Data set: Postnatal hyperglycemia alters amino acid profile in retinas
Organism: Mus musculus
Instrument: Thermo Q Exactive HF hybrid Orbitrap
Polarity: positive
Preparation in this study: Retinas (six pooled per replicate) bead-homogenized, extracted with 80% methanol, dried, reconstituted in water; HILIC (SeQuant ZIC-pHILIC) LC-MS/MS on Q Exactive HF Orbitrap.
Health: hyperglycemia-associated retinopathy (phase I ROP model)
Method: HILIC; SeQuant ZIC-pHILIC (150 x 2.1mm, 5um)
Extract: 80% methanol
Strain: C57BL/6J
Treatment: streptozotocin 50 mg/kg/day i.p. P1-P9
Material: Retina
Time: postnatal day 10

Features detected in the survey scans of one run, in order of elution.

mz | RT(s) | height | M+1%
254.1019 | 515 | 5.2e4 | -
289.0402 | 515 | 4.9e4 | -
188.1278 | 515 | 4.5e4 | -
158.0446 | 516 | 2.4e5 | 9
257.1239 | 516 | 1.6e5 | 13
238.0740 | 516 | 1.5e5 | -
430.1568 | 516 | 9.6e4 | 19
197.0530 | 516 | 8.4e4 | -
127.0766 | 516 | 7.7e4 | -
256.1229 | 516 | 3.7e4 | -
153.0405 | 518 | 2.5e5 | -
193.0830 | 518 | 8.0e4 | -
192.0104 | 518 | 4.9e4 | -
81.0454 | 519 | 4.9e5 | 5
196.0203 | 519 | 4.3e5 | 7
197.1143 | 519 | 2.6e5 | 8
104.0514 | 519 | 1.4e5 | -
175.0355 | 519 | 1.4e5 | -
122.0715 | 519 | 1.4e5 | -
347.0696 | 519 | 1.0e5 | -
218.0022 | 519 | 8.1e4 | -
560.1198 | 519 | 7.9e4 | -
99.0558 | 519 | 4.7e4 | -
194.1021 | 519 | 4.6e4 | -
174.9976 | 519 | 4.5e4 | -
149.0234 | 519 | 4.1e4 | -
368.1173 | 519 | 4.0e4 | -
215.0648 | 520 | 4.2e5 | -
255.1195 | 520 | 4.1e5 | -
155.0101 | 520 | 2.6e5 | -
110.0353 | 520 | 1.4e5 | -
326.0847 | 520 | 1.2e5 | -
385.1261 | 520 | 9.8e4 | -
203.1387 | 520 | 8.0e4 | -
304.1029 | 520 | 6.4e4 | -
363.1442 | 520 | 5.3e4 | -
172.0367 | 520 | 5.2e4 | -
186.0759 | 520 | 4.8e4 | -
100.0398 | 520 | 4.8e4 | -
188.1027 | 522 | 7.1e4 | -
277.0849 | 522 | 5.2e4 | -
196.0966 | 522 | 3.9e4 | -
135.0302 | 523 | 3.2e5 | -
341.0615 | 523 | 1.2e5 | -
203.1023 | 523 | 7.1e4 | -
152.1238 | 523 | 7.0e4 | -
105.0681 | 523 | 6.6e4 | -
98.9847 | 523 | 4.1e4 | -
198.9740 | 523 | 3.9e4 | -
191.0157 | 523 | 3.7e4 | -
152.0236 | 524 | 4.7e5 | 6
177.0868 | 524 | 6.3e4 | -
176.9921 | 525 | 4.5e4 | -
429.2453 | 525 | 4.3e4 | -
104.0521 | 527 | 2.3e5 | -
759.2297 | 527 | 1.6e5 | 24
173.9975 | 527 | 8.9e4 | -
129.1024 | 528 | 3.7e5 | -
231.0907 | 528 | 2.0e5 | -
435.1481 | 528 | 1.2e5 | -
395.1285 | 528 | 4.2e4 | -
257.0740 | 530 | 1.5e5 | -
204.0864 | 530 | 1.4e5 | -
442.1193 | 530 | 1.3e5 | -
121.0320 | 530 | 8.4e4 | -
131.0834 | 530 | 8.2e4 | -
275.1490 | 530 | 7.9e4 | -
138.0491 | 530 | 7.0e4 | -
235.0921 | 530 | 3.8e4 | -
176.1279 | 531 | 3.4e5 | 8
152.0898 | 531 | 2.7e5 | -
341.1737 | 531 | 1.3e5 | -
162.0498 | 531 | 9.9e4 | -
222.0969 | 531 | 7.9e4 | -
288.2025 | 531 | 5.5e4 | -
144.1019 | 531 | 4.7e4 | -
216.1227 | 531 | 4.4e4 | -
202.0423 | 531 | 4.0e4 | -
413.1777 | 533 | 1.9e5 | 19
244.0788 | 533 | 1.3e5 | -
332.1923 | 533 | 9.8e4 | -
134.0811 | 533 | 6.6e4 | -
188.0539 | 533 | 6.5e4 | -
170.1319 | 533 | 6.1e4 | -
262.1029 | 533 | 4.4e4 | -
95.0245 | 533 | 4.4e4 | -
270.1443 | 534 | 3.3e5 | 13
130.1130 | 534 | 3.1e5 | -
328.0623 | 534 | 2.0e5 | 15
310.1142 | 534 | 8.4e4 | -
212.1514 | 534 | 8.2e4 | -
72.0707 | 534 | 8.2e4 | -
124.0759 | 534 | 7.4e4 | -
240.1086 | 534 | 7.0e4 | -
212.0405 | 534 | 5.8e4 | -
227.1134 | 534 | 5.6e4 | -
222.7929 | 534 | 4.6e4 | -
242.0689 | 534 | 3.9e4 | -
224.1125 | 535 | 2.0e5 | -
206.1022 | 535 | 8.9e4 | -
192.0740 | 535 | 7.6e4 | -
171.0893 | 535 | 5.3e4 | -
356.2176 | 535 | 5.0e4 | -
116.0928 | 537 | 4.7e5 | -
113.0350 | 537 | 1.4e5 | -
307.0777 | 537 | 9.8e4 | -
212.1500 | 537 | 8.5e4 | -
329.1736 | 537 | 7.4e4 | -
165.1266 | 537 | 7.4e4 | -
495.1866 | 537 | 5.6e4 | -
230.0955 | 537 | 4.9e4 | -
875.9171 | 537 | 4.1e4 | -
159.1126 | 538 | 3.8e5 | 10
123.0969 | 538 | 3.2e5 | -
278.1231 | 538 | 6.4e4 | -
419.3153 | 538 | 4.7e4 | -
263.1234 | 538 | 4.4e4 | -
196.0634 | 538 | 4.1e4 | -
261.1441 | 538 | 4.1e4 | -
310.1756 | 540 | 4.7e5 | 17
347.1069 | 540 | 2.6e5 | -
611.1547 | 540 | 1.0e5 | -
96.0813 | 540 | 9.6e4 | -
212.0386 | 540 | 8.9e4 | -
224.0584 | 540 | 7.4e4 | -
156.0765 | 540 | 5.9e4 | -
109.0764 | 540 | 4.1e4 | -
226.0740 | 540 | 3.9e4 | -
285.0957 | 541 | 4.8e5 | -
116.1158 | 541 | 2.2e5 | -
250.1393 | 541 | 1.4e5 | -
174.1598 | 541 | 1.2e5 | -
388.0722 | 541 | 7.4e4 | -
415.2062 | 541 | 7.4e4 | -
308.0850 | 541 | 5.4e4 | -
192.1227 | 541 | 5.3e4 | -
279.0464 | 541 | 5.0e4 | -
228.2319 | 541 | 4.3e4 | -
97.0765 | 541 | 4.3e4 | -
293.1352 | 541 | 4.0e4 | -
329.1555 | 541 | 3.9e4 | -
147.0473 | 542 | 1.6e5 | -
267.1196 | 542 | 6.4e4 | -
217.1540 | 544 | 3.2e5 | 14
164.0737 | 544 | 2.8e5 | -
284.1841 | 544 | 2.7e5 | -
517.1686 | 544 | 2.0e5 | -
70.0763 | 544 | 1.3e5 | -
891.5839 | 544 | 8.7e4 | -
344.1336 | 544 | 8.3e4 | -
306.1765 | 544 | 4.6e4 | -
155.0425 | 545 | 2.5e5 | -
284.0100 | 545 | 1.9e5 | -
605.1466 | 545 | 8.1e4 | -
273.1074 | 545 | 3.9e4 | -
405.1758 | 547 | 6.5e4 | -
98.0606 | 548 | 1.4e5 | -
819.2989 | 548 | 1.4e5 | -
122.0607 | 550 | 3.3e5 | -
215.1387 | 550 | 1.8e5 | -
197.1646 | 550 | 8.3e4 | -
218.1132 | 550 | 5.6e4 | -
279.1006 | 551 | 2.5e5 | -
651.2706 | 551 | 2.3e5 | -
121.0876 | 551 | 1.6e5 | -
421.1439 | 551 | 1.6e5 | -
192.5755 | 551 | 1.0e5 | -
114.0670 | 551 | 8.3e4 | -
518.1722 | 551 | 6.7e4 | -
88.3557 | 551 | 4.8e4 | -
78.2665 | 551 | 4.7e4 | -
124.0887 | 552 | 1.4e5 | -
116.4160 | 552 | 1.3e5 | -
483.2426 | 552 | 9.9e4 | -
158.1003 | 552 | 9.9e4 | -
353.4298 | 552 | 8.3e4 | -
112.7842 | 552 | 4.5e4 | -
116.4148 | 554 | 2.4e5 | -
160.0342 | 554 | 2.3e5 | -
194.0476 | 554 | 1.5e5 | -
221.0168 | 554 | 9.0e4 | -
186.9369 | 554 | 6.7e4 | -
354.2021 | 554 | 5.2e4 | -
71.0730 | 554 | 4.9e4 | -
237.1474 | 555 | 3.1e5 | -
115.7276 | 555 | 2.4e5 | -
253.1154 | 555 | 2.1e5 | -
246.0946 | 555 | 1.2e5 | -
652.2732 | 555 | 6.5e4 | -
78.2672 | 555 | 5.2e4 | -
69.8122 | 555 | 4.3e4 | -
187.1260 | 555 | 4.3e4 | -
70.0554 | 556 | 2.7e5 | -
244.0942 | 556 | 2.0e5 | -
368.1789 | 556 | 1.2e5 | -
904.7690 | 556 | 9.0e4 | -
113.1077 | 556 | 9.0e4 | -
186.9353 | 556 | 6.7e4 | -
464.2891 | 556 | 5.5e4 | -
68.0501 | 556 | 5.3e4 | -
112.9256 | 556 | 4.8e4 | -
219.0186 | 557 | 2.0e5 | -
290.1594 | 557 | 1.0e5 | -
509.1367 | 557 | 4.8e4 | -
122.0598 | 559 | 3.5e5 | -
115.7258 | 559 | 2.1e5 | -
116.4174 | 559 | 1.8e5 | -
319.1262 | 559 | 1.2e5 | -
158.0921 | 560 | 2.2e5 | -
465.1728 | 560 | 4.1e4 | -
211.1050 | 562 | 3.5e5 | -
126.0664 | 562 | 1.6e5 | -
70.0767 | 562 | 1.2e5 | -
202.1797 | 562 | 3.8e4 | -
145.0994 | 563 | 2.6e5 | -
297.1441 | 563 | 2.4e5 | -
126.0660 | 563 | 1.1e5 | -
84.0643 | 563 | 1.1e5 | -
258.1080 | 565 | 4.0e5 | -
127.0728 | 565 | 1.3e5 | -
125.0711 | 565 | 9.8e4 | -
328.1615 | 565 | 9.3e4 | -
230.1132 | 565 | 7.5e4 | -
276.1074 | 565 | 5.9e4 | -
174.1276 | 565 | 4.0e4 | -
385.1366 | 566 | 2.3e5 | -
252.1437 | 566 | 2.0e5 | -
190.1070 | 566 | 1.6e5 | -
284.1348 | 566 | 1.4e5 | -
429.1003 | 566 | 9.0e4 | -
220.0367 | 566 | 8.1e4 | -
234.9822 | 566 | 6.3e4 | -
252.0950 | 566 | 6.2e4 | -
192.1563 | 566 | 5.3e4 | -
407.1183 | 566 | 5.3e4 | -
632.1571 | 566 | 4.9e4 | -
610.1739 | 566 | 4.8e4 | -
183.0781 | 567 | 4.5e5 | 13
136.1049 | 567 | 1.7e5 | -
165.0936 | 567 | 1.7e5 | -
143.0814 | 567 | 1.6e5 | -
206.0809 | 567 | 1.3e5 | -
220.0705 | 567 | 1.1e5 | -
156.0765 | 567 | 1.1e5 | -
219.1337 | 567 | 8.0e4 | -
109.0652 | 567 | 8.0e4 | -
385.2192 | 567 | 7.9e4 | -
181.4033 | 567 | 7.5e4 | -
192.0601 | 567 | 7.3e4 | -
105.0744 | 567 | 7.0e4 | -
182.7623 | 567 | 6.8e4 | -
437.1326 | 567 | 6.7e4 | -
214.1262 | 567 | 5.2e4 | -
98.0782 | 567 | 4.9e4 | -
145.9854 | 567 | 4.7e4 | -
228.2320 | 567 | 3.8e4 | -
121.0650 | 569 | 4.5e5 | -
191.1047 | 569 | 3.7e5 | -
137.0597 | 569 | 2.3e5 | -
393.1685 | 569 | 2.2e5 | 25
164.0703 | 569 | 1.9e5 | -
130.0676 | 569 | 1.6e5 | -
90.0919 | 569 | 1.5e5 | -
103.0547 | 569 | 1.2e5 | -
163.0535 | 569 | 1.0e5 | -
86.0606 | 569 | 1.0e5 | -
156.0746 | 569 | 8.2e4 | -
123.0195 | 569 | 7.9e4 | -
298.1140 | 569 | 7.3e4 | -
127.0760 | 569 | 7.3e4 | -
160.1078 | 569 | 7.2e4 | -
112.0873 | 569 | 6.6e4 | -
198.0385 | 569 | 5.8e4 | -
195.0735 | 569 | 5.7e4 | -
341.1815 | 569 | 5.4e4 | -
160.0756 | 569 | 4.0e4 | -
223.1073 | 571 | 4.9e5 | -
145.0995 | 571 | 4.8e5 | -
291.0695 | 571 | 3.7e5 | -
243.1084 | 571 | 2.9e5 | 14
134.0601 | 571 | 2.8e5 | -
100.1126 | 571 | 2.7e5 | -
269.0875 | 571 | 2.2e5 | -
130.0864 | 571 | 1.9e5 | -
136.1039 | 571 | 1.7e5 | -
165.0153 | 571 | 1.6e5 | -
221.1128 | 571 | 1.6e5 | -
205.0969 | 571 | 1.5e5 | -
134.1176 | 571 | 1.5e5 | -
150.0583 | 571 | 1.4e5 | -
183.1282 | 571 | 1.3e5 | -
166.0862 | 571 | 1.3e5 | -
194.0841 | 571 | 1.1e5 | -
188.0703 | 571 | 1.1e5 | -
107.0495 | 571 | 9.9e4 | -
276.0659 | 571 | 9.8e4 | -
177.0869 | 571 | 8.0e4 | -
373.1817 | 571 | 7.2e4 | -
124.1002 | 571 | 6.8e4 | -
220.1176 | 571 | 6.7e4 | -
386.1396 | 571 | 5.7e4 | -
106.0655 | 571 | 5.5e4 | -
300.1549 | 571 | 4.2e4 | -
181.9917 | 572 | 1.4e5 | -
231.1448 | 572 | 1.3e5 | -
260.0582 | 572 | 1.1e5 | -
146.0489 | 572 | 1.0e5 | -
212.0389 | 572 | 8.6e4 | -
279.0464 | 572 | 5.6e4 | -
582.1756 | 572 | 5.0e4 | -
390.1583 | 572 | 4.7e4 | -
204.0864 | 574 | 2.2e5 | -
190.1433 | 574 | 1.9e5 | -
181.9463 | 574 | 1.7e5 | -
182.2142 | 574 | 1.5e5 | -
247.1284 | 574 | 1.4e5 | -
235.0800 | 574 | 1.0e5 | -
230.0953 | 574 | 7.0e4 | -
265.0902 | 574 | 5.7e4 | -
235.1284 | 574 | 5.7e4 | -
162.9844 | 574 | 4.3e4 | -
277.0848 | 574 | 4.2e4 | -
161.0921 | 575 | 1.6e5 | -
128.0707 | 575 | 1.0e5 | -
212.1505 | 575 | 7.7e4 | -
140.0374 | 575 | 5.9e4 | -
162.2239 | 576 | 4.4e5 | -
155.1543 | 576 | 2.6e5 | -
243.0948 | 576 | 2.4e5 | -
145.0995 | 576 | 1.8e5 | -
389.1550 | 576 | 1.7e5 | -
168.0629 | 576 | 1.6e5 | -
400.2438 | 576 | 3.9e4 | -
369.2130 | 578 | 2.0e5 | -
250.0506 | 578 | 1.6e5 | -
193.0946 | 578 | 1.2e5 | -
236.0724 | 578 | 9.7e4 | -
162.0597 | 578 | 8.5e4 | -
248.0268 | 578 | 8.2e4 | -
208.0813 | 580 | 4.2e5 | -
334.1392 | 580 | 1.5e5 | -
181.0081 | 580 | 1.3e5 | -
175.0576 | 580 | 1.1e5 | -
246.0370 | 580 | 8.8e4 | -
283.1165 | 580 | 7.0e4 | -
225.1077 | 580 | 5.9e4 | -
115.4033 | 580 | 5.1e4 | -
88.0763 | 581 | 2.2e5 | -
310.2585 | 581 | 1.1e5 | -
260.0737 | 581 | 9.5e4 | -
320.2428 | 581 | 4.4e4 | -
161.5459 | 582 | 2.3e5 | -
162.6804 | 582 | 2.3e5 | -
85.0290 | 582 | 2.1e5 | -
371.1127 | 582 | 1.7e5 | -
150.0774 | 582 | 1.6e5 | -
144.0655 | 582 | 1.4e5 | -
222.7960 | 582 | 1.3e5 | -
904.7775 | 582 | 9.9e4 | -
157.0776 | 582 | 9.4e4 | -
88.3560 | 582 | 6.9e4 | -
100.5288 | 582 | 6.0e4 | -
161.5427 | 584 | 3.4e5 | -
162.6839 | 584 | 2.8e5 | -
160.0607 | 584 | 2.7e5 | -
161.5472 | 584 | 2.0e5 | -
323.2170 | 584 | 1.5e5 | -
226.1938 | 584 | 1.0e5 | -
279.2523 | 584 | 1.0e5 | -
186.9364 | 584 | 1.0e5 | -
353.4286 | 584 | 8.9e4 | -
628.3127 | 584 | 8.2e4 | -
78.2669 | 584 | 7.9e4 | -
461.6243 | 584 | 7.4e4 | -
133.8419 | 584 | 6.9e4 | -
353.4245 | 585 | 1.0e5 | -
279.2488 | 585 | 8.3e4 | -
461.6183 | 585 | 8.2e4 | -
226.1919 | 585 | 6.8e4 | -
128.9536 | 586 | 2.1e5 | -
147.1146 | 586 | 1.9e5 | -
279.1183 | 586 | 1.8e5 | -
87.0447 | 586 | 1.1e5 | -
101.0602 | 586 | 1.1e5 | -
97.9919 | 586 | 8.5e4 | -
115.4050 | 586 | 7.7e4 | -
419.3152 | 586 | 5.7e4 | -
98.9847 | 586 | 4.8e4 | -
162.0887 | 588 | 2.4e5 | -
162.6842 | 588 | 1.9e5 | -
161.9685 | 588 | 1.8e5 | -
133.8408 | 588 | 7.5e4 | -
162.0070 | 588 | 7.3e4 | -
115.4038 | 588 | 6.3e4 | -
228.1075 | 588 | 4.9e4 | -
69.8124 | 588 | 4.7e4 | -
78.2668 | 588 | 4.7e4 | -
160.0609 | 589 | 2.7e5 | -
291.0212 | 589 | 2.1e5 | -
162.2262 | 589 | 2.0e5 | -
